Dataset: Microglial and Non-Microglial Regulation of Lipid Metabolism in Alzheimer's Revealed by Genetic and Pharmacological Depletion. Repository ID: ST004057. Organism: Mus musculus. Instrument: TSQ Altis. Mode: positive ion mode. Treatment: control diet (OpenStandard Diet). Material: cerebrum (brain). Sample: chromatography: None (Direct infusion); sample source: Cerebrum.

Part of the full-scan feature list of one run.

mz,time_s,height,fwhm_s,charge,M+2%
501.2,21,1.0e5,4,-,-
256.1,21,7.0e4,7,-,-
558.2,21,6.8e4,13,-,-
591.9,21,3.7e4,5,-,-
575.6,21,3.6e4,5,-,-
358.4,21,3.4e4,7,-,-
391.2,22,2.4e5,5,-,-
390.2,22,1.8e5,4,-,-
457.2,22,9.3e4,5,-,-
473.2,22,8.8e4,5,-,-
240.1,22,8.6e4,20,-,-
504.3,22,8.6e4,4,-,-
598.3,22,7.8e4,5,-,-
572.1,22,7.1e4,9,-,-
430.1,22,6.9e4,5,-,-
599.5,22,6.6e4,8,-,-
294.1,22,5.7e4,5,-,-
540.3,22,3.7e4,6,-,-
160.1,22,2.0e4,7,-,-
267.1,23,8.0e5,4,-,-
265.1,23,5.8e5,4,-,-
235.0,23,5.2e5,5,-,-
311.1,23,4.9e5,5,-,-
437.2,23,3.3e5,4,-,-
269.1,23,2.1e5,5,-,-
414.2,23,2.0e5,4,-,-
266.1,23,1.9e5,4,-,-
345.1,23,1.7e5,5,-,-
411.2,23,1.4e5,4,-,-
412.0,23,9.4e4,6,-,-
439.2,23,7.9e4,5,-,-
436.3,23,7.8e4,4,-,-
472.3,23,7.6e4,7,-,-
527.3,23,6.1e4,5,-,-
556.0,23,3.3e4,5,-,-
462.8,23,2.7e4,6,-,-
348.1,23,4.5e5,5,-,-
290.1,23,2.9e5,4,-,-
544.3,23,1.6e5,5,-,-
590.4,23,1.4e5,7,-,-
455.1,23,9.7e4,5,-,-
508.1,23,8.6e4,4,1,-
542.2,23,7.3e4,4,-,-
517.3,23,7.0e4,6,-,-
509.3,23,6.4e4,5,-,-
515.1,23,6.1e4,9,-,-
584.2,23,5.5e4,7,-,-
513.3,23,5.0e4,4,-,-
514.3,23,3.4e4,4,-,-
418.5,23,2.4e4,8,-,-
461.7,23,1.1e4,5,-,-
155.0,24,9.4e5,4,-,-
175.0,24,4.9e5,5,1,-
456.0,24,5.7e4,5,-,-
594.6,24,5.4e4,6,-,-
440.0,24,5.3e4,9,-,-
469.6,24,3.0e4,6,-,-
535.7,24,2.9e4,8,-,-
477.5,24,1.4e4,6,-,-
277.0,25,3.3e5,4,-,-
297.0,25,2.7e5,4,-,-
495.2,25,6.7e4,5,-,-
335.1,26,5.9e5,6,-,-
211.0,26,4.4e5,5,-,-
387.1,26,1.4e5,7,-,-
515.8,26,6.2e4,5,-,-
159.9,26,2.9e4,5,-,-
586.2,27,5.5e4,3,-,-
438.7,27,3.1e4,3,-,-
572.6,27,2.6e4,4,-,-
204.1,27,2.0e4,4,-,-
379.2,28,1.2e6,4,1,-
209.0,28,4.4e5,4,-,-
375.2,28,2.8e5,4,-,-
441.2,28,1.1e5,4,-,-
378.2,28,9.4e4,4,-,-
439.3,28,7.2e4,5,-,-
471.2,28,4.9e4,5,-,-
260.0,28,4.3e4,5,-,-
374.1,28,4.1e4,4,-,-
339.1,29,3.7e5,4,-,-
448.1,29,1.6e5,4,-,-
447.2,29,4.6e4,4,-,-
